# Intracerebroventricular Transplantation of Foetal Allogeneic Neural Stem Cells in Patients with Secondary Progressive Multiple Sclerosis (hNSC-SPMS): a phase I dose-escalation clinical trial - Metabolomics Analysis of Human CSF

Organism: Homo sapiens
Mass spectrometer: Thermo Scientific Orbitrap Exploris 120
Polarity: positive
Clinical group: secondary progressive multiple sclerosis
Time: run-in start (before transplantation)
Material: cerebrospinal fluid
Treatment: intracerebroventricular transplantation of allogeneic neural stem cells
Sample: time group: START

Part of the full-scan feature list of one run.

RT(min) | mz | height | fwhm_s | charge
0.91 | 435.977 | 1.7e5 | 1 | -
0.91 | 307.024 | 1.5e5 | 1 | -
0.91 | 275.009 | 1.2e5 | 2 | -
0.91 | 219.097 | 1.2e5 | 1 | -
0.91 | 328.983 | 1.2e5 | 1 | -
0.91 | 123.055 | 1.1e5 | 2 | -
0.91 | 154.518 | 9.6e4 | 1 | -
0.91 | 261.009 | 9.5e4 | 1 | -
0.91 | 157.021 | 9.0e4 | 1 | -
0.91 | 240.987 | 7.9e4 | 2 | -
0.91 | 333.982 | 7.5e4 | 1 | -
0.91 | 285.985 | 7.5e4 | 1 | -
0.91 | 256.030 | 7.1e4 | 1 | -
0.91 | 107.040 | 6.5e4 | 2 | -
0.91 | 163.123 | 5.8e4 | 2 | -
0.91 | 176.028 | 5.0e4 | 2 | -
0.91 | 495.932 | 4.9e4 | 1 | -
0.91 | 252.972 | 4.3e4 | 2 | -
0.91 | 369.129 | 7.3e5 | 1 | -
0.91 | 241.155 | 4.2e5 | 1 | -
0.91 | 113.035 | 3.6e5 | 1 | -
0.91 | 429.025 | 3.6e5 | 1 | -
0.91 | 148.097 | 3.5e5 | 1 | -
0.91 | 313.064 | 3.3e5 | 1 | -
0.91 | 205.029 | 2.5e5 | 1 | -
0.91 | 291.082 | 2.2e5 | 1 | -
0.91 | 219.966 | 2.1e5 | 2 | -
0.91 | 245.077 | 2.0e5 | 1 | -
0.91 | 152.047 | 1.9e5 | 8 | -
0.91 | 261.144 | 1.7e5 | 1 | -
0.91 | 459.955 | 1.3e5 | 1 | -
0.91 | 415.965 | 1.2e5 | 1 | -
0.91 | 233.113 | 1.1e5 | 1 | -
0.91 | 224.128 | 1.1e5 | 4 | -
0.91 | 193.097 | 1.0e5 | 1 | -
0.91 | 126.055 | 1.0e5 | 56 | -
0.91 | 125.071 | 9.4e4 | 1 | -
0.91 | 338.986 | 9.4e4 | 1 | -
0.91 | 476.322 | 9.2e4 | 2 | -
0.91 | 334.966 | 8.5e4 | 2 | -
0.91 | 269.138 | 8.4e4 | 65 | -
0.91 | 257.113 | 8.1e4 | 1 | -
0.91 | 360.319 | 8.1e4 | 57 | -
0.91 | 291.951 | 7.6e4 | 2 | -
0.91 | 112.039 | 7.6e4 | 1 | -
0.91 | 262.998 | 7.4e4 | 1 | -
0.91 | 134.045 | 7.2e4 | 1 | -
0.91 | 298.082 | 6.9e4 | 55 | -
0.91 | 305.967 | 6.6e4 | 1 | -
0.91 | 286.983 | 6.1e4 | 1 | -
0.91 | 272.008 | 6.1e4 | 2 | -
0.91 | 98.034 | 5.2e4 | 2 | -
0.91 | 217.034 | 4.6e4 | 5 | -
0.91 | 113.071 | 4.6e4 | 9 | -
0.91 | 172.045 | 4.6e4 | 1 | -
0.91 | 284.266 | 4.0e4 | 56 | -
0.91 | 207.967 | 4.0e4 | 4 | -
0.92 | 119.086 | 4.3e5 | 59 | -
0.92 | 74.060 | 4.1e5 | 2 | -
0.92 | 127.039 | 4.1e5 | 66 | -
0.92 | 136.076 | 3.7e5 | 1 | -
0.92 | 96.045 | 3.2e5 | 2 | -
0.92 | 391.111 | 2.6e5 | 1 | -
0.92 | 361.222 | 2.3e5 | 67 | -
0.92 | 178.099 | 1.8e5 | 1 | -
0.92 | 275.124 | 1.6e5 | 1 | -
0.92 | 269.211 | 1.6e5 | 67 | -
0.92 | 593.158 | 1.6e5 | 67 | -
0.92 | 389.112 | 1.4e5 | 65 | -
0.92 | 224.063 | 1.3e5 | 65 | -
0.92 | 123.044 | 1.2e5 | 1 | -
0.92 | 170.096 | 1.2e5 | 67 | -
0.92 | 201.956 | 1.1e5 | 2 | -
0.92 | 520.139 | 1.0e5 | 67 | -
0.92 | 190.082 | 8.5e4 | 1 | -
0.92 | 303.253 | 7.8e4 | 59 | -
0.92 | 99.044 | 7.8e4 | 16 | -
0.92 | 225.060 | 7.4e4 | 63 | -
0.92 | 76.039 | 7.3e4 | 3 | -
0.92 | 537.150 | 7.2e4 | 65 | -
0.92 | 451.007 | 7.1e4 | 2 | -
0.92 | 272.020 | 6.8e4 | 1 | -
0.92 | 202.029 | 6.1e4 | 2 | -
0.92 | 174.034 | 5.9e4 | 3 | -
0.92 | 282.279 | 5.9e4 | 41 | -
0.92 | 595.156 | 5.4e4 | 65 | -
0.92 | 98.060 | 5.2e4 | 2 | -
0.92 | 260.972 | 4.8e4 | 1 | -
0.92 | 83.086 | 4.7e4 | 5 | -
0.92 | 265.253 | 4.3e4 | 56 | -
0.92 | 128.019 | 4.2e4 | 13 | -
0.92 | 745.154 | 4.1e4 | 20 | -
0.92 | 223.064 | 7.3e5 | 67 | -
0.92 | 313.274 | 7.0e5 | 65 | 1
0.92 | 84.045 | 4.9e5 | 5 | -
0.92 | 121.065 | 3.5e5 | 56 | 1
0.92 | 162.076 | 3.2e5 | 2 | -
0.92 | 199.084 | 2.1e5 | 1 | -
0.92 | 171.113 | 1.8e5 | 2 | -
0.92 | 299.258 | 1.7e5 | 59 | 1
0.92 | 268.104 | 1.7e5 | 1 | -
0.92 | 169.977 | 9.9e4 | 13 | -
0.92 | 186.981 | 9.6e4 | 56 | -
0.92 | 353.266 | 9.0e4 | 16 | -
0.92 | 115.039 | 8.8e4 | 56 | -
0.92 | 341.269 | 8.7e4 | 57 | -
0.92 | 330.999 | 7.0e4 | 1 | -
0.92 | 595.137 | 6.6e4 | 59 | -
0.92 | 119.049 | 6.5e4 | 1 | -
0.92 | 247.998 | 6.2e4 | 4 | -
0.92 | 318.999 | 5.8e4 | 1 | -
0.92 | 85.028 | 5.6e4 | 3 | -
0.92 | 160.097 | 4.9e4 | 4 | -
0.92 | 100.040 | 4.4e4 | 6 | -
0.92 | 281.922 | 4.2e4 | 5 | -
0.92 | 322.077 | 4.1e4 | 2 | -
0.92 | 133.515 | 4.1e4 | 1 | -
0.93 | 154.047 | 3.0e5 | 2 | -
0.93 | 114.055 | 2.5e5 | 3 | -
0.93 | 184.058 | 2.4e5 | 2 | -
0.93 | 132.066 | 2.3e5 | 2 | -
0.93 | 255.232 | 1.9e5 | 66 | -
0.93 | 203.053 | 1.5e5 | 2 | -
0.93 | 261.058 | 1.3e5 | 4 | -
0.93 | 86.060 | 1.0e5 | 2 | -
0.93 | 140.068 | 8.0e4 | 4 | -
0.93 | 87.044 | 7.7e4 | 6 | -
0.93 | 71.029 | 6.8e4 | 10 | -
0.93 | 120.066 | 6.2e4 | 2 | -
0.93 | 83.060 | 5.8e4 | 5 | -
0.93 | 299.079 | 4.9e4 | 56 | -
0.93 | 169.097 | 4.7e4 | 4 | -
0.93 | 359.316 | 2.9e5 | 58 | -
0.93 | 206.012 | 5.7e4 | 4 | -
0.93 | 133.050 | 5.2e4 | 14 | -
0.93 | 213.076 | 4.9e4 | 59 | -
0.94 | 181.053 | 4.3e5 | 3 | 1
0.94 | 213.037 | 5.5e4 | 3 | -
0.94 | 229.032 | 4.0e4 | 4 | -
0.94 | 373.098 | 3.1e5 | 67 | -
0.94 | 448.291 | 1.2e5 | 13 | -
0.94 | 191.055 | 7.4e4 | 5 | -
0.94 | 305.098 | 5.8e5 | 5 | 1
0.94 | 327.080 | 3.6e5 | 5 | 1
0.95 | 148.060 | 1.1e5 | 5 | -
0.95 | 170.982 | 1.1e5 | 8 | -
0.95 | 269.088 | 6.9e4 | 6 | -
0.95 | 291.070 | 6.0e4 | 2 | -
0.95 | 173.977 | 4.1e4 | 9 | -
0.96 | 190.988 | 2.1e5 | 8 | -
0.96 | 99.014 | 1.4e5 | 6 | -
0.96 | 142.966 | 9.7e4 | 9 | -
0.96 | 369.352 | 6.2e4 | 62 | -
0.96 | 372.100 | 4.1e5 | 66 | -
0.96 | 185.092 | 3.9e4 | 8 | -
0.97 | 126.972 | 1.3e5 | 8 | -
0.97 | 155.003 | 9.1e4 | 5 | -
0.97 | 162.993 | 4.1e4 | 6 | -
0.97 | 90.009 | 9.7e4 | 9 | -
0.97 | 149.019 | 5.2e4 | 9 | -
0.97 | 164.921 | 4.2e4 | 8 | -
0.98 | 185.983 | 1.1e5 | 55 | -
0.98 | 214.004 | 8.6e4 | 9 | -
0.98 | 667.177 | 7.9e4 | 65 | -
0.99 | 374.098 | 5.4e4 | 61 | -
0.99 | 110.522 | 5.2e4 | 7 | -
1.00 | 168.102 | 4.9e4 | 3 | -
1.00 | 341.305 | 9.5e4 | 60 | -
1.00 | 133.099 | 4.1e4 | 6 | -
1.01 | 391.091 | 1.0e5 | 54 | -
1.01 | 134.106 | 4.2e4 | 7 | -
1.03 | 276.144 | 4.9e4 | 6 | -
1.03 | 556.173 | 5.0e4 | 45 | -
1.03 | 375.115 | 6.2e4 | 2 | -
1.04 | 197.985 | 7.0e4 | 5 | -
1.04 | 154.069 | 4.3e4 | 7 | -
1.04 | 141.102 | 4.0e4 | 4 | -
1.04 | 259.998 | 7.5e4 | 4 | -
1.04 | 214.988 | 7.4e4 | 5 | -
1.05 | 203.972 | 1.7e5 | 6 | -
1.05 | 262.013 | 9.6e4 | 5 | -
1.05 | 90.055 | 9.4e4 | 11 | -
1.05 | 234.969 | 3.9e4 | 8 | -
1.05 | 244.998 | 2.9e5 | 6 | 1
1.05 | 221.982 | 1.6e5 | 6 | -
1.06 | 173.078 | 2.1e5 | 10 | -
1.06 | 100.014 | 1.2e5 | 51 | -
1.06 | 217.003 | 6.9e4 | 8 | -
1.07 | 153.066 | 6.0e5 | 6 | -
1.07 | 629.196 | 6.5e4 | 61 | -
1.07 | 257.113 | 5.8e4 | 7 | -
1.07 | 154.050 | 5.5e4 | 6 | -
1.07 | 261.004 | 5.4e4 | 5 | -
1.07 | 168.063 | 1.4e5 | 6 | -
1.07 | 218.139 | 1.2e5 | 5 | -
1.07 | 129.066 | 1.1e5 | 7 | -
1.07 | 555.176 | 6.9e4 | 49 | -
1.07 | 112.520 | 4.3e4 | 3 | -
1.07 | 327.253 | 4.9e4 | 58 | -
1.07 | 151.097 | 4.1e4 | 6 | -
1.08 | 99.014 | 1.4e5 | 2 | -
1.08 | 271.092 | 5.4e4 | 5 | -
1.08 | 175.048 | 6.0e4 | 6 | -
1.09 | 90.008 | 6.8e4 | 2 | -
1.10 | 100.011 | 5.9e5 | 60 | 1
1.10 | 90.507 | 3.9e5 | 36 | -
1.10 | 434.141 | 5.8e4 | 5 | -
1.10 | 110.522 | 5.8e4 | 4 | -
1.11 | 330.163 | 9.6e4 | 67 | -
1.12 | 204.027 | 1.0e5 | 8 | -
1.12 | 222.996 | 4.1e4 | 6 | -
1.12 | 209.964 | 1.3e5 | 6 | -
1.12 | 149.045 | 9.4e4 | 54 | -
1.12 | 112.519 | 4.6e4 | 3 | -
1.12 | 250.051 | 4.6e4 | 5 | -
1.12 | 204.985 | 1.4e5 | 6 | -
1.12 | 146.081 | 9.3e4 | 7 | -
1.12 | 233.980 | 7.5e4 | 5 | -
1.13 | 207.972 | 7.4e4 | 6 | -
1.13 | 110.522 | 6.2e4 | 5 | -
1.13 | 99.014 | 1.5e5 | 2 | -
1.13 | 99.531 | 1.3e5 | 45 | -
1.13 | 230.985 | 5.9e4 | 4 | -
1.13 | 176.032 | 4.9e4 | 7 | -
1.13 | 230.988 | 4.4e4 | 7 | -
1.14 | 217.957 | 2.9e5 | 7 | -
1.14 | 189.962 | 1.2e5 | 6 | -
1.14 | 250.991 | 9.4e4 | 6 | -
1.14 | 194.042 | 5.7e4 | 7 | -
1.14 | 194.941 | 4.2e4 | 5 | -
1.14 | 90.008 | 7.5e4 | 2 | -
1.15 | 116.053 | 2.3e5 | 9 | -
1.15 | 167.055 | 1.7e5 | 54 | -
1.15 | 99.014 | 1.6e5 | 4 | -
1.15 | 91.505 | 1.4e5 | 53 | -
1.15 | 480.157 | 8.7e4 | 53 | -
1.16 | 519.139 | 2.5e5 | 68 | -
1.16 | 117.055 | 7.8e4 | 3 | -
1.16 | 429.089 | 4.5e4 | 50 | -
1.17 | 91.006 | 1.6e5 | 53 | -
1.18 | 91.028 | 6.2e4 | 28 | -
1.19 | 155.003 | 1.0e5 | 6 | -
1.19 | 83.536 | 8.7e4 | 35 | -
1.19 | 262.013 | 5.0e4 | 5 | -
1.21 | 110.522 | 5.8e4 | 1 | -
1.21 | 112.528 | 5.6e4 | 50 | -
1.22 | 99.014 | 1.3e5 | 2 | -
1.23 | 113.528 | 4.9e4 | 15 | -
1.23 | 101.012 | 4.8e4 | 11 | -
1.24 | 554.176 | 1.6e5 | 62 | -
1.25 | 99.014 | 1.6e5 | 4 | -
1.25 | 90.008 | 9.2e4 | 2 | -
1.27 | 97.515 | 1.4e5 | 54 | -
1.29 | 70.013 | 1.5e5 | 47 | -
1.30 | 77.999 | 1.1e5 | 52 | -
1.30 | 101.060 | 5.6e4 | 10 | -
1.30 | 110.522 | 5.5e4 | 3 | -
1.30 | 224.067 | 4.9e4 | 59 | -
1.31 | 131.974 | 1.1e5 | 53 | -
1.31 | 125.986 | 7.0e4 | 54 | -
1.32 | 68.994 | 6.7e4 | 15 | -
1.32 | 81.521 | 3.4e5 | 52 | -
1.32 | 173.081 | 4.6e4 | 22 | -
1.33 | 343.212 | 2.5e5 | 67 | -
1.33 | 99.014 | 1.5e5 | 3 | -
1.33 | 112.520 | 4.3e4 | 2 | -
1.34 | 89.008 | 1.1e5 | 55 | -
1.34 | 110.522 | 4.9e4 | 3 | -
1.34 | 465.127 | 1.8e5 | 60 | 1
1.34 | 176.013 | 8.4e4 | 33 | -
1.35 | 99.014 | 1.3e5 | 2 | -
1.35 | 594.158 | 8.2e4 | 66 | -
1.35 | 259.154 | 5.0e4 | 65 | -
1.35 | 78.999 | 4.5e4 | 35 | -
1.35 | 90.008 | 8.0e4 | 5 | -
1.35 | 174.977 | 5.3e4 | 29 | -
1.35 | 88.023 | 5.0e4 | 20 | -
1.36 | 101.096 | 1.2e5 | 52 | -
1.36 | 130.008 | 7.2e4 | 32 | -
1.36 | 143.040 | 7.8e4 | 35 | -
1.37 | 329.160 | 5.4e5 | 68 | -
1.37 | 367.150 | 1.7e5 | 14 | 1
1.37 | 344.215 | 5.9e4 | 65 | -
1.37 | 283.263 | 1.6e5 | 62 | -
1.37 | 84.081 | 1.2e5 | 16 | -
1.37 | 299.062 | 8.7e4 | 58 | -
1.38 | 79.018 | 2.3e5 | 50 | -
1.38 | 262.092 | 1.5e5 | 13 | -
1.38 | 101.060 | 4.8e4 | 3 | -
1.38 | 116.962 | 4.0e4 | 51 | -
1.38 | 120.024 | 5.3e4 | 28 | -
1.39 | 101.509 | 1.1e5 | 51 | -
1.39 | 259.402 | 5.1e4 | 39 | -
1.39 | 163.940 | 4.6e4 | 34 | -
1.39 | 284.074 | 4.4e4 | 11 | -
1.39 | 159.965 | 1.1e5 | 39 | -
1.39 | 90.008 | 8.0e4 | 2 | -
1.39 | 257.248 | 4.0e4 | 32 | -
1.39 | 355.070 | 1.2e5 | 67 | -
1.39 | 117.055 | 1.0e5 | 35 | -
1.40 | 148.019 | 5.0e4 | 31 | -
1.40 | 110.542 | 4.3e4 | 28 | -
1.40 | 158.003 | 3.5e5 | 49 | -
1.40 | 281.248 | 8.3e4 | 59 | -
1.40 | 159.962 | 7.7e4 | 39 | -
1.40 | 154.967 | 6.0e4 | 54 | -
1.40 | 110.522 | 5.5e4 | 4 | -
1.41 | 120.089 | 4.8e4 | 56 | -
1.42 | 108.518 | 9.6e4 | 58 | -
1.42 | 291.378 | 5.2e4 | 11 | -
1.42 | 200.972 | 1.7e5 | 53 | -
1.43 | 184.986 | 2.2e5 | 58 | -
1.43 | 87.004 | 1.6e5 | 51 | -
1.43 | 239.237 | 8.0e4 | 54 | -
1.43 | 119.528 | 7.4e4 | 51 | -
1.43 | 177.967 | 6.7e4 | 50 | -
1.43 | 171.993 | 5.3e5 | 43 | -
1.43 | 237.221 | 6.5e4 | 56 | -
1.44 | 156.966 | 2.0e5 | 45 | -
1.45 | 161.970 | 4.6e4 | 43 | -
1.45 | 261.891 | 4.1e4 | 14 | -
1.46 | 151.950 | 7.8e4 | 42 | -
1.46 | 130.967 | 3.9e5 | 41 | -
1.46 | 175.090 | 4.9e4 | 65 | -
1.47 | 121.084 | 7.6e4 | 12 | -
1.47 | 101.012 | 4.5e4 | 25 | -
1.48 | 297.082 | 3.6e5 | 66 | -
1.48 | 90.008 | 7.5e4 | 2 | -
1.48 | 149.060 | 5.5e4 | 12 | -
1.48 | 176.972 | 6.9e5 | 43 | 1
1.48 | 182.985 | 3.5e5 | 59 | -
1.48 | 99.014 | 1.6e5 | 12 | -
1.48 | 110.522 | 5.0e4 | 4 | -
1.48 | 135.081 | 5.0e4 | 52 | -
1.48 | 87.081 | 1.9e5 | 47 | -
1.48 | 223.988 | 1.7e5 | 54 | -
1.48 | 101.060 | 4.8e4 | 5 | -
1.48 | 143.959 | 4.6e4 | 26 | -
1.49 | 148.977 | 3.9e5 | 42 | -
1.49 | 292.376 | 1.7e5 | 38 | -
1.49 | 117.935 | 4.2e4 | 37 | -
1.49 | 255.376 | 1.0e5 | 36 | -
1.49 | 112.520 | 5.4e4 | 11 | -
1.49 | 96.961 | 4.9e4 | 29 | -
1.50 | 114.972 | 2.0e5 | 47 | -
1.50 | 83.038 | 5.9e4 | 15 | -
1.50 | 109.515 | 5.1e4 | 31 | -
1.51 | 467.801 | 6.0e4 | 55 | -
1.51 | 266.884 | 1.1e5 | 43 | -
1.51 | 167.963 | 5.2e4 | 36 | -
1.51 | 110.522 | 4.7e4 | 1 | -
1.52 | 100.076 | 3.7e5 | 27 | -
1.52 | 264.381 | 4.3e4 | 12 | -
1.52 | 485.812 | 6.0e4 | 54 | -
1.52 | 100.513 | 4.9e4 | 14 | -
1.54 | 90.008 | 6.5e4 | 2 | -
1.55 | 236.939 | 6.0e4 | 31 | -
1.57 | 90.507 | 3.5e5 | 19 | -
1.57 | 246.370 | 4.2e4 | 29 | -
1.57 | 110.522 | 6.2e4 | 4 | -
1.57 | 252.886 | 4.7e4 | 26 | -
1.58 | 90.008 | 8.0e4 | 4 | -
1.58 | 112.520 | 4.0e4 | 9 | -
1.59 | 265.886 | 4.1e4 | 31 | -
1.60 | 110.522 | 5.0e4 | 2 | -
1.62 | 98.014 | 1.9e5 | 56 | -
1.62 | 149.953 | 1.2e5 | 43 | -
1.62 | 441.189 | 4.0e4 | 16 | -
1.62 | 99.014 | 1.4e5 | 8 | -
1.64 | 90.008 | 6.3e4 | 2 | -
1.65 | 156.042 | 4.7e4 | 14 | -
1.66 | 125.071 | 7.4e4 | 20 | -
1.69 | 90.008 | 6.3e4 | 3 | -
1.70 | 103.039 | 1.6e5 | 53 | -
1.70 | 272.230 | 5.7e4 | 58 | -
1.71 | 303.884 | 2.4e5 | 32 | -
1.71 | 204.967 | 1.3e5 | 38 | -
1.71 | 194.118 | 1.3e5 | 2 | -
1.71 | 275.889 | 1.3e5 | 35 | -
1.71 | 110.522 | 4.6e4 | 4 | -
1.72 | 184.961 | 7.4e4 | 38 | -
1.72 | 187.960 | 5.1e4 | 37 | -
1.73 | 217.105 | 4.4e5 | 2 | 1
1.73 | 195.123 | 1.3e5 | 2 | -
1.73 | 153.949 | 5.4e4 | 46 | -
1.73 | 247.167 | 1.3e5 | 1 | -
1.73 | 173.081 | 4.2e4 | 4 | -
1.74 | 243.183 | 7.2e5 | 2 | 2
1.74 | 252.073 | 4.4e5 | 1 | -
1.74 | 406.097 | 1.5e5 | 1 | -
1.74 | 231.084 | 9.9e4 | 2 | -
1.74 | 312.130 | 9.3e4 | 1 | -
1.74 | 166.084 | 7.0e4 | 2 | -
1.74 | 173.078 | 6.7e4 | 1 | -
1.74 | 144.102 | 6.3e4 | 4 | -
1.74 | 148.958 | 5.0e4 | 10 | -
1.74 | 220.118 | 8.8e4 | 2 | -
1.75 | 302.196 | 2.7e5 | 1 | -
1.75 | 221.170 | 1.7e5 | 1 | -
1.75 | 256.850 | 9.7e4 | 1 | -
